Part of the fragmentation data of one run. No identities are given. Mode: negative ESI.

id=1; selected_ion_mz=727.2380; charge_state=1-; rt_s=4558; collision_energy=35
peak_mz|Height
241.0179|8
255.1348|11
341.2313|18
353.2318|32
370.9689|12
395.4080|12
409.3696|8
434.2147|11
501.2515|100
502.3179|49
515.2906|15
519.3878|27
537.2067|9
551.3026|64
552.1340|34
631.5620|10
681.2224|19
709.2922|32

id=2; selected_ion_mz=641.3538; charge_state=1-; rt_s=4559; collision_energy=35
peak_mz|Height
210.9361|1
274.8382|2
303.2518|1
341.2679|1
387.1677|5
405.0198|2
447.1675|2
527.6265|2
545.2706|4
565.5021|5
594.7002|3
595.3919|3
597.2213|4
605.1469|4
609.3780|5
611.4645|1
623.4008|100
626.2307|3

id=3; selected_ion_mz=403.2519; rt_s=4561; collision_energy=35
peak_mz|Height
205.0860|3
211.0028|4
315.1536|5
316.9390|3
339.3663|75
341.4244|3
349.2083|4
356.0281|3
357.2161|100
359.2480|11
361.3199|6
367.3354|9
371.4272|4
375.9371|4
383.2854|5
385.3977|20
387.4049|8
399.4088|5

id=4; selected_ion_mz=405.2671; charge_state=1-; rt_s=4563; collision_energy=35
peak_mz|Height
241.2402|1
313.2986|2
341.3973|20
343.3411|1
359.2188|100
361.4206|1
362.3057|1
369.3774|1
375.3778|2
387.3383|12

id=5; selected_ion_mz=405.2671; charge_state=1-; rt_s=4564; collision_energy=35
peak_mz|Height
281.0455|1
289.2080|1
311.0089|9
311.8734|3
323.0286|1
325.3940|1
329.2795|5
343.3685|22
361.2534|21
363.1829|2
371.2696|3
373.3916|1
379.1524|1
387.7000|2
389.4305|100

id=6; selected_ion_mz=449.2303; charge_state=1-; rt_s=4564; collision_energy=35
peak_mz|Height
152.8987|100
170.9420|4
209.7736|5
249.1456|20
259.2011|3
302.2806|6
365.2911|3
401.1996|4
403.2260|21
405.1979|16
411.3134|10
413.0777|53
414.1476|14
421.1972|6
430.1521|8
431.1747|33
432.1429|8
433.4692|7

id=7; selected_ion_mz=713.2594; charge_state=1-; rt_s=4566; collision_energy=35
peak_mz|Height
312.1689|7
329.1690|5
369.1780|23
371.1348|5
381.0915|3
397.2049|6
415.2148|4
459.2863|4
505.2897|100
506.1980|5
519.3774|22
523.2500|8
537.2766|97
551.3898|4
615.4283|6
625.4556|7
694.8591|5
698.3430|25

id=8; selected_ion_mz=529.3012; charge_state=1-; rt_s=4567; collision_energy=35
peak_mz|Height
207.1662|100
208.2319|30
225.2010|12
269.1989|23
294.2215|30
343.9479|37
378.4012|13
434.3710|45
444.2442|23
456.1188|15
468.2986|24
469.4265|15
472.5262|60
482.1652|12
483.8704|85
492.0065|15
494.3376|32
514.1829|52

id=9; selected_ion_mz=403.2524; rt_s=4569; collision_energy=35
peak_mz|Height
219.1057|8
227.2712|12
265.2862|2
289.3003|3
316.7892|6
339.2807|100
357.1610|97
359.1455|8
359.7997|3
365.2826|2
367.2542|9
369.1809|3
372.2385|3
375.3680|3
385.3330|59
386.0418|2
387.3297|19
395.3044|5

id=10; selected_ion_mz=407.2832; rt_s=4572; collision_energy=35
peak_mz|Height
293.0904|2
310.8403|2
311.8625|2
324.8070|1
327.3299|2
343.2303|25
361.1353|32
363.4065|1
371.1543|2
375.2592|1
389.3167|100

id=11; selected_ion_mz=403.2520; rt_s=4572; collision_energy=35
peak_mz|Height
130.9021|3
159.1024|2
190.9474|4
199.2002|2
288.1762|2
289.9594|3
309.3819|2
317.2520|4
321.1489|2
329.1169|3
339.3455|73
357.2034|100
358.0665|2
359.1041|9
360.0909|3
361.4472|4
385.3983|46
388.3100|7

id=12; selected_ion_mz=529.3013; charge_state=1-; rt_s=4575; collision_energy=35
peak_mz|Height
206.9144|42
208.1458|42
258.1577|44
275.1712|40
276.2604|56
396.2977|22
434.0533|82
441.0989|26
452.5427|20
458.3839|20
466.0040|35
484.2691|91
485.9355|54
492.3657|22
494.2740|100
500.1672|22
511.9918|19
515.2993|36

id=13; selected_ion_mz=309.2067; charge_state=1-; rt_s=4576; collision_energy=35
peak_mz|Height
171.1534|31
183.2100|2
185.1865|3
197.0085|3
201.1897|14
209.2058|4
213.0978|3
221.2444|2
223.2242|10
225.2578|5
229.2825|4
233.2724|4
247.1991|3
251.1500|14
263.2341|2
265.3291|2
273.2436|12
291.2230|100

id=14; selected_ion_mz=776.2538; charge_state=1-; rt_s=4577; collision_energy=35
peak_mz|Height
312.2730|22
363.2341|35
397.8297|20
447.0776|58
465.7268|25
504.3265|27
596.6673|33
604.4456|27
615.4703|34
687.4887|44
703.4297|24
729.6819|98
730.7217|87
732.0400|45
743.4750|56
756.0619|58
757.4833|50
758.4996|100

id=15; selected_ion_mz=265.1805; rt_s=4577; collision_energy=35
peak_mz|Height
97.0069|5
109.9338|1
143.1047|19
149.1232|7
151.0299|2
157.1597|2
167.0893|19
196.0935|1
203.2548|15
209.1184|1
247.2258|100

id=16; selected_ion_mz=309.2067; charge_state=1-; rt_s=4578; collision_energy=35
peak_mz|Height
137.0689|5
171.0686|55
185.2177|7
201.2134|12
209.1729|3
213.1443|7
221.2501|3
223.1813|8
225.1718|3
229.2085|5
233.2336|5
247.1404|5
251.2594|13
263.2660|2
265.2905|3
273.2392|19
281.3464|2
291.2512|100

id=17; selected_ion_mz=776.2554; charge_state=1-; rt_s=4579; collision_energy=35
peak_mz|Height
365.2205|10
465.2674|38
466.3179|17
508.2250|14
526.3041|17
546.7170|20
560.0251|13
592.1295|11
641.3989|13
680.2199|46
712.9645|64
717.0172|10
729.8542|100
731.6445|35
743.4716|10
744.2769|14
757.4246|59
762.1933|17

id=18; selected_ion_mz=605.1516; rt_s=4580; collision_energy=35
peak_mz|Height
269.0964|100
270.0135|3
311.1476|5
369.4092|2
443.3301|3
447.3320|2
473.2896|33
475.5312|2
486.4450|2
487.1400|3
488.5523|3
543.4203|2
545.2348|27
558.8307|3
560.8568|2
563.2972|67
572.3162|6
586.7278|4

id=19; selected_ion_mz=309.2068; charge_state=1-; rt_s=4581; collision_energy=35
peak_mz|Height
137.0025|4
171.0716|64
183.0928|3
185.1798|6
197.0950|2
201.1398|22
209.2542|3
213.1700|7
223.2653|5
229.1617|6
233.1760|2
235.1509|1
247.2864|4
251.2347|8
263.2257|2
265.2190|2
273.2917|20
291.2262|100

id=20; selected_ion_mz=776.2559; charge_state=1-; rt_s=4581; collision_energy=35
peak_mz|Height
277.2069|11
309.2781|7
413.3139|7
446.2212|16
509.4757|13
538.4849|9
593.6367|20
624.3187|9
664.1706|46
674.9771|7
713.3449|50
717.4217|39
729.8796|100
730.8286|11
744.5718|41
746.2818|13
757.4077|21
758.4075|23

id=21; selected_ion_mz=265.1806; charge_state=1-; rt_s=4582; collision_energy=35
peak_mz|Height
96.9735|2
143.0738|14
148.9601|5
151.1702|2
154.9630|4
167.1158|39
180.9783|1
183.0593|4
195.0789|3
196.2315|4
203.2328|12
221.0710|9
229.1673|1
237.1599|2
247.1785|100

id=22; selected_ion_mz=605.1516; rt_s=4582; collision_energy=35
peak_mz|Height
269.1634|100
307.2688|3
311.1525|6
443.1472|10
447.2753|7
469.4913|3
470.6577|5
473.2529|36
487.2393|11
510.5992|3
545.3287|35
561.2154|2
563.3240|70
569.2767|2
571.8817|10
572.7335|2
573.4698|5
587.3828|2

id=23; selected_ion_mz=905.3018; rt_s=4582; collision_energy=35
peak_mz|Height
337.2237|21
389.0929|60
515.2927|23
609.6415|71
681.4959|25
690.2854|21
693.1228|62
711.1310|100
727.6573|22
747.0594|20
757.7962|20
835.7288|22
837.1478|31
855.7515|26
857.3466|21
860.6290|60
886.1305|34
887.1913|90

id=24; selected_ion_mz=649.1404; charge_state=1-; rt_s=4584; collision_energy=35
peak_mz|Height
336.8067|3
395.6601|2
405.3879|2
449.4692|3
483.1499|2
493.5753|3
510.1179|2
528.9813|2
540.8489|2
555.2723|1
565.2108|8
576.9987|3
589.4484|3
603.1180|12
605.3115|100
617.1235|3
630.6968|4
631.4841|14

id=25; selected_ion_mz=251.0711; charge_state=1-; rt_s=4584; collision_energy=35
peak_mz|Height
93.0727|6
124.9458|15
127.1058|6
152.8530|14
163.1414|16
177.1734|21
179.2225|7
180.9806|9
188.9844|13
191.0116|18
193.1846|6
204.9959|23
208.2372|49
209.1597|15
222.0968|56
223.2023|100
223.9458|34
233.0964|96

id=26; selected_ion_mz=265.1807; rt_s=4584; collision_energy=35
peak_mz|Height
96.9975|5
121.0533|3
143.0081|21
149.1904|3
151.0945|1
155.0406|2
167.0243|47
183.1754|2
195.0953|3
196.1656|2
203.2431|13
207.1808|1
221.2492|10
229.0150|1
237.2888|2
247.2518|100

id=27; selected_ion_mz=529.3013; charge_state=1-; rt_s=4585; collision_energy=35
peak_mz|Height
198.1657|24
207.0381|65
219.0858|19
258.1956|47
276.1369|32
293.7961|12
332.6523|27
366.9213|30
398.0128|22
423.1517|23
433.1908|13
434.1266|14
442.7646|14
486.3098|66
494.3917|34
495.4927|25
512.4031|100
525.5292|13

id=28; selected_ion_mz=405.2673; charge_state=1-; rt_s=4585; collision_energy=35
peak_mz|Height
292.8542|1
311.0715|4
322.9630|2
325.2878|3
345.2798|1
355.1644|1
361.3450|22
363.3672|2
364.3714|1
369.7741|1
389.3870|100

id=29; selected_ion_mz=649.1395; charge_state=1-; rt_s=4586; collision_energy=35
peak_mz|Height
321.2892|4
337.2082|3
371.1699|5
441.2580|3
447.0438|4
480.9592|3
483.4764|5
497.4237|5
505.4902|4
529.3697|3
533.3943|4
549.2429|5
569.6143|6
603.2927|6
605.3669|100
610.3901|3
613.5535|4
631.0645|12

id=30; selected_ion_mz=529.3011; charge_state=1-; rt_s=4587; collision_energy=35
peak_mz|Height
207.1628|57
217.0011|10
242.9572|10
253.0875|12
257.2702|21
275.1412|74
295.2396|10
305.3623|17
329.3240|12
343.1390|25
363.2471|10
443.1349|22
449.4172|12
455.7181|8
483.0306|100
485.4129|21
499.3712|12
511.1655|26

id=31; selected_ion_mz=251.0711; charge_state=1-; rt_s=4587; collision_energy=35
peak_mz|Height
104.8700|14
149.1830|27
161.1605|7
173.9734|5
177.1649|10
179.1685|18
189.0923|6
195.0291|22
204.9798|30
207.0833|100
208.1459|54
209.0231|47
214.8654|6
221.9438|20
223.1555|81
224.1367|18
232.1550|10
233.1812|59

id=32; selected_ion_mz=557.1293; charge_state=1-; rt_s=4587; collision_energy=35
peak_mz|Height
324.9977|2
349.1711|2
353.3303|3
426.3596|2
468.8624|2
471.1667|4
477.4899|1
479.2695|2
494.3177|2
496.5434|2
508.2668|1
510.9899|6
513.2147|100
518.5097|4
521.7474|2
527.2606|2
539.1833|6
540.1957|2

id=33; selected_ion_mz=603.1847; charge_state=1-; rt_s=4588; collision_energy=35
peak_mz|Height
200.9963|6
227.0642|4
267.2281|4
317.0689|3
383.1994|4
389.3030|16
400.2089|3
401.2007|5
469.2795|37
485.5518|5
486.1955|100
487.2940|4
501.2458|3
519.2066|3
527.1627|6
545.3487|2
571.1810|86
585.4025|4

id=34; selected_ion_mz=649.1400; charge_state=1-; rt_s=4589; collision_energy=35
peak_mz|Height
272.1328|2
301.1572|1
381.9728|3
401.4771|2
431.1663|2
464.3771|2
485.3138|3
577.6385|2
580.7614|2
587.6955|3
589.1715|2
591.5859|1
602.8361|4
603.5405|3
605.2076|100
605.8671|2
630.5664|2
634.8471|2

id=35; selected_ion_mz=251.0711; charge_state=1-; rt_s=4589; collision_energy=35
peak_mz|Height
97.0098|18
124.0909|9
155.0826|16
161.0286|7
177.0239|11
178.9371|16
180.1349|6
189.1389|6
205.1575|27
206.1102|14
207.0837|100
208.1025|53
209.1203|24
214.9429|11
222.1469|34
223.1498|79
233.1991|74
234.1100|13

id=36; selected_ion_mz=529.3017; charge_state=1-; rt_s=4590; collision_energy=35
peak_mz|Height
207.1043|100
237.0608|13
246.9308|20
275.2793|24
293.2916|28
343.7104|21
386.4062|10
439.6702|13
440.8841|23
443.0855|18
443.9149|13
444.9796|12
465.1747|18
473.4284|13
483.0583|71
485.3066|33
494.1636|44
511.2665|31

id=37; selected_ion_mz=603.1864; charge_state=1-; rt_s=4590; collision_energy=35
peak_mz|Height
227.1535|4
285.0251|3
317.1757|6
325.1622|4
385.1271|3
389.2424|9
400.0601|3
409.4681|3
469.1369|30
485.5912|7
486.2047|56
487.2933|6
501.0451|13
519.2197|4
527.3640|3
557.3381|3
571.2458|100
585.2722|3

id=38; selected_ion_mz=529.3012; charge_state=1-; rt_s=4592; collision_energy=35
peak_mz|Height
207.0958|100
251.8292|8
263.8246|11
293.2272|59
306.2593|8
318.6807|10
343.1339|20
361.0239|7
427.2668|13
443.1926|19
465.3240|6
467.2711|17
482.1665|9
483.0596|92
485.3652|26
493.3683|49
509.2371|15
511.4283|49

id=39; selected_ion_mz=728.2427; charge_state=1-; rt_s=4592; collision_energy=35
peak_mz|Height
256.1064|9
340.1586|7
381.3175|7
395.3378|15
501.2299|100
502.4250|22
503.5046|8
519.3883|17
520.3372|8
533.2397|18
537.3147|18
538.3271|17
551.2279|66
552.2781|34
684.2823|15
696.8637|9
709.3757|11
710.3955|12

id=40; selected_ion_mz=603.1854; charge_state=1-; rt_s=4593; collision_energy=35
peak_mz|Height
201.2249|4
357.1104|5
385.1560|3
389.3089|12
400.7032|5
411.3835|4
414.9183|3
469.1654|52
473.3850|2
486.1060|89
487.2162|3
501.2570|8
518.3228|4
544.8583|2
557.2303|3
571.2609|100
573.7083|2
584.8376|3

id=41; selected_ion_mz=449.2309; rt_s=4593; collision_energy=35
peak_mz|Height
144.9973|4
150.9044|2
152.9823|100
170.8333|10
172.8932|2
284.1888|2
285.3109|3
301.1752|5
302.2940|15
303.2678|4
387.2966|2
403.3758|9
404.2425|2
405.0551|10
405.8841|3
421.2626|2
430.4709|7
431.3342|11

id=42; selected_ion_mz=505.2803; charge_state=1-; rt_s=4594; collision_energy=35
peak_mz|Height
145.0519|6
285.2659|2
413.3446|55
431.4196|100
443.7071|1
487.1323|2

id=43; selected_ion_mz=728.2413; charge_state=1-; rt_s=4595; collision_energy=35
peak_mz|Height
295.0690|7
309.2151|7
340.2426|8
341.2678|16
371.2177|13
395.2696|8
457.2058|7
501.1667|100
502.2321|19
515.3452|11
519.2151|23
533.2657|17
537.1571|12
551.2670|66
552.3608|20
683.7449|7
709.3101|17
710.3843|13

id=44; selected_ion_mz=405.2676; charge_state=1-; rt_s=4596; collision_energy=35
peak_mz|Height
341.2981|22
353.3525|1
359.3073|100
361.0988|1
369.2693|2
387.2670|12

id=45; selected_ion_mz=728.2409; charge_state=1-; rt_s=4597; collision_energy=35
peak_mz|Height
354.2692|24
355.2921|27
395.3393|26
409.3680|15
501.2980|100
502.3142|46
515.0444|15
519.3203|37
533.4227|15
537.3715|16
547.5986|15
551.2863|93
552.2622|20
601.7351|16
681.0452|16
683.0931|24
709.3995|55
710.3763|19

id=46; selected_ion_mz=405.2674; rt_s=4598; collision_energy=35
peak_mz|Height
330.8308|1
341.4003|32
359.3110|100
361.3864|2
367.1847|2
387.3445|20

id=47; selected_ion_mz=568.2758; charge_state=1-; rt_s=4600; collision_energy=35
peak_mz|Height
186.2240|2
224.8850|4
296.7469|2
326.2455|3
332.2160|2
340.2057|3
378.9741|2
423.4094|5
444.3628|5
470.8206|2
489.2538|4
505.4547|100
508.5645|7
513.7427|3
522.3671|10
530.3789|11
532.2579|33
549.6379|5

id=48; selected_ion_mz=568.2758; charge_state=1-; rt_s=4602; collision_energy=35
peak_mz|Height
164.8636|2
240.1844|2
315.9335|2
389.7411|1
394.0557|2
399.2278|2
449.3215|1
472.4957|2
494.4920|1
496.0123|3
505.3772|100
506.6927|3
522.2955|4
524.1504|2
545.3045|1
547.3038|1
549.5679|5
550.4693|3

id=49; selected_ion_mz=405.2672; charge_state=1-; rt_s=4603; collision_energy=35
peak_mz|Height
269.2393|1
299.0740|2
301.0934|1
325.1254|2
341.4077|24
359.3286|100
361.1982|1
369.3597|4
387.2661|12

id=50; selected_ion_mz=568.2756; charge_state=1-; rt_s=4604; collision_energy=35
peak_mz|Height
383.0708|3
394.7383|3
400.3643|9
417.9487|2
456.1908|2
466.2451|2
472.4568|3
489.3743|4
505.3980|100
521.6359|3
522.2733|8
523.1025|4
524.1259|9
532.3231|5
536.5441|3
541.2402|2
548.6296|3
550.5261|4

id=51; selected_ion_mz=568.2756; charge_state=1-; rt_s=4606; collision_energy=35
peak_mz|Height
198.8565|3
312.1237|2
316.7756|3
353.2996|2
379.2737|3
406.3022|5
413.4228|2
443.0991|4
451.4641|5
453.5543|9
501.7228|2
506.3114|100
507.1182|4
523.2291|5
533.3038|3
539.6818|3
551.2505|11
552.3222|3

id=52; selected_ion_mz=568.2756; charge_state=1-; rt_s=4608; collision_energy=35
peak_mz|Height
311.2600|10
329.3139|5
385.1201|5
387.4621|6
399.4181|4
406.1729|4
413.1976|5
473.3409|9
505.2913|11
506.3633|100
508.2522|7
523.4642|13
524.8466|8
525.5549|14
526.3618|5
534.4289|6
550.7029|8
551.5382|7

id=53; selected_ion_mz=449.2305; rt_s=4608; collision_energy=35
peak_mz|Height
153.0284|100
171.0870|5
237.1913|2
279.2704|3
301.3528|2
309.3172|4
321.2208|3
325.4051|3
363.9423|5
385.4023|4
390.3593|2
395.3701|4
397.3833|3
403.4405|17
405.3394|30
412.2500|2
413.3977|16
431.4677|11

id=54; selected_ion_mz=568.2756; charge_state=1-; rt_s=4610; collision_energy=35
peak_mz|Height
252.2507|2
331.1104|4
347.3137|5
397.2823|6
439.4327|2
453.1277|6
495.2779|3
497.3233|4
500.8981|3
506.4242|100
523.2244|13
525.0302|20
533.2847|18
539.0952|3
546.9073|4
550.8966|13
551.8085|3
555.0464|3

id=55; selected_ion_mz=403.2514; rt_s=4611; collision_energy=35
peak_mz|Height
199.1312|2
241.0039|2
259.2715|2
305.3594|2
315.3407|3
319.0351|2
323.2155|2
339.3219|77
343.0560|2
345.8466|2
357.2609|100
358.1101|5
369.3720|3
373.3080|2
375.6654|4
384.2526|3
385.3463|26
387.3572|5

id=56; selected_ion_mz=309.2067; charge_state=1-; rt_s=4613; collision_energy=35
peak_mz|Height
136.9757|1
171.1016|10
195.1131|3
197.1274|24
199.1030|2
201.1191|4
209.1865|2
211.0413|2
223.2423|3
225.0732|16
227.2521|4
229.1160|2
241.1903|2
247.2410|3
263.1769|10
265.2292|4
273.2463|10
291.2256|100

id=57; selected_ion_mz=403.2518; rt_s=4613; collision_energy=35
peak_mz|Height
186.9808|2
214.9811|2
217.0259|4
247.0262|4
254.8228|4
273.2767|2
291.2263|6
301.1817|2
329.3721|7
338.8705|7
340.9947|3
357.2016|100
359.3129|8
367.0821|4
369.4163|3
385.2287|45
387.3509|8
389.2039|6

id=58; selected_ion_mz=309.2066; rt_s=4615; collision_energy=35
peak_mz|Height
157.0277|1
171.0961|9
181.0583|1
197.1234|32
199.1828|2
201.0053|3
208.9777|2
223.1790|2
225.1957|18
227.1591|3
229.2066|2
247.2607|4
263.2854|9
265.3148|6
273.1535|10
291.2750|100

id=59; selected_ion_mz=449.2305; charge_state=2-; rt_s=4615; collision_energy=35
peak_mz|Height
152.9112|100
171.0916|12
303.1147|2
315.2817|3
336.0151|2
349.0816|2
362.3141|8
366.1085|4
382.4590|5
391.6629|7
394.2167|2
403.1514|12
404.6218|3
405.2229|4
414.1540|3
430.1277|3
431.4677|6
432.4519|2

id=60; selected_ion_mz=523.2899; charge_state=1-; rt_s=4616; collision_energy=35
peak_mz|Height
269.9783|2
277.2320|3
295.3177|15
307.8269|2
340.3192|2
343.2308|2
396.9913|2
406.4453|4
407.4140|4
431.0760|6
447.3518|5
451.5483|4
479.2523|6
485.6577|1
487.0428|6
505.3845|100
506.1941|2
508.5992|3

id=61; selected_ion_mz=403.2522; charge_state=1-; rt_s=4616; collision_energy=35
peak_mz|Height
201.1809|1
205.0074|5
242.9921|2
246.1878|2
268.9908|1
289.2486|5
301.1398|17
303.2012|6
312.6710|4
319.2397|2
331.1830|4
335.1481|2
339.3422|94
357.3337|100
367.0479|1
373.3584|11
384.7854|11
401.2355|4

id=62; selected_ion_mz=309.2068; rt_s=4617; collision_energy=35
peak_mz|Height
171.1936|10
195.1221|1
197.1379|30
199.1783|3
201.0735|2
209.2078|2
223.0857|3
224.0869|1
225.1275|14
227.1970|5
229.1211|1
247.2729|2
251.2820|1
263.1948|9
265.2035|7
273.2217|8
281.3272|1
291.2816|100

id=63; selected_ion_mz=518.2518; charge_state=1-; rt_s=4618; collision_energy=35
peak_mz|Height
152.9454|10
171.0704|2
264.9394|1
431.3325|100
472.3881|4
474.5372|3
480.0119|1
482.1440|19
500.6690|5

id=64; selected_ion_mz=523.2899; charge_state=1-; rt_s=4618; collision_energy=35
peak_mz|Height
213.1173|3
295.2466|5
341.2372|2
363.3548|3
373.2470|4
377.2768|3
407.3710|3
421.2430|2
443.5422|3
477.1710|4
483.9255|3
485.1176|2
487.2740|5
488.0853|1
490.3478|2
491.5090|3
505.4069|100
507.5444|1

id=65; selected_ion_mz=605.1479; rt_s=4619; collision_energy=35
peak_mz|Height
269.1381|100
311.1020|6
442.9852|3
470.3087|4
473.3064|22
474.3110|3
486.1517|3
487.2769|3
503.1672|3
504.3032|4
531.1163|10
545.2597|49
558.3282|3
559.2369|8
563.1896|80
572.1431|15
573.1778|4
587.5438|4

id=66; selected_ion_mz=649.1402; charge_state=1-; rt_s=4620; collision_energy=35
peak_mz|Height
233.1518|2
447.3246|3
467.5193|4
495.3024|4
563.3952|4
574.3823|3
587.1856|2
598.3488|2
600.9139|3
602.2142|8
603.3274|5
605.2917|100
607.7160|10
613.2465|10
618.6688|4
630.9724|2
631.8372|8
644.4949|7

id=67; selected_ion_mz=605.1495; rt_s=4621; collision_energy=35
peak_mz|Height
269.1463|100
270.1021|4
311.2241|5
455.2292|5
473.2617|26
486.1588|4
487.2299|3
502.3488|3
531.1127|3
532.3686|8
545.2867|29
547.3668|3
559.3657|8
561.0687|5
563.2359|70
572.0957|8
573.0818|3
587.3876|5

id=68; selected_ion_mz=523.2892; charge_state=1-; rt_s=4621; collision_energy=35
peak_mz|Height
170.8841|2
328.2613|1
366.2037|1
391.6876|1
407.4347|5
419.6819|3
443.5383|4
451.7615|2
455.1274|1
477.4708|3
479.1723|6
485.2759|3
485.8928|1
487.0189|3
494.8667|3
505.4350|100

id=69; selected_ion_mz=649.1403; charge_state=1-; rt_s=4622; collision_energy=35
peak_mz|Height
263.0180|4
285.2292|2
288.2634|2
336.8035|3
459.3114|3
472.8175|10
504.2608|2
521.6071|3
553.4991|3
577.4754|4
587.1119|4
603.0473|4
605.2523|100
608.1088|3
616.4985|2
617.5416|2
631.2410|9
632.1533|2

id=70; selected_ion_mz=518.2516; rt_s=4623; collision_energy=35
peak_mz|Height
152.9038|11
422.4942|2
431.3443|100
446.3730|3
455.1738|1
464.6852|2
470.1693|1
472.3564|2
475.5587|1
480.0831|1
482.2599|13
500.2974|1
501.1198|2

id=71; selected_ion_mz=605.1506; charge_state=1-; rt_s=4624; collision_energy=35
peak_mz|Height
269.1720|100
293.0404|3
310.9904|3
338.8665|2
443.2787|10
455.3217|2
473.3463|33
503.2908|2
519.1716|2
531.3665|1
532.2834|4
545.2786|38
559.2134|12
560.4977|5
561.6141|3
563.2906|58
569.5168|2
572.3554|2

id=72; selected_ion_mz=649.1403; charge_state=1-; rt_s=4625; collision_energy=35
peak_mz|Height
327.3823|3
387.2466|2
399.1733|3
401.3343|2
412.2475|6
479.3762|4
481.5619|2
519.4122|3
546.4088|5
560.2180|5
562.3397|3
581.8763|6
594.4335|3
602.6694|6
603.5117|3
605.1764|100
611.0667|3
631.1729|2

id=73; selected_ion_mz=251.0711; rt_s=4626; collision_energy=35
peak_mz|Height
83.0034|4
97.0991|11
112.9290|11
148.8446|12
161.0930|34
163.1619|10
179.2267|12
195.1953|15
206.1145|4
207.1003|100
208.1762|65
222.2127|25
223.1882|96
224.0274|11
232.8272|69
235.0783|23
236.0532|6
236.9421|5

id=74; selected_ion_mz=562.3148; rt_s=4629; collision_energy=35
peak_mz|Height
207.0133|2
235.0764|2
247.1806|2
269.1376|59
310.9567|4
346.0160|2
365.2588|2
431.3356|23
443.3921|4
478.3405|3
487.5169|2
499.8729|1
502.3262|100
503.2949|2
506.4343|2
516.7354|2
518.3371|5
526.4322|2

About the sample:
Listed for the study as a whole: Petroselinum crispum, blank sample
MS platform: LTQ-FT (Thermo Fisher Scientific)
Sample: cultivar: Paramount; organism: Petroselinum crispum; treatment: cultivation shelf grown; tissue: shoot
Study: LC-MS analysis of parsley
Repository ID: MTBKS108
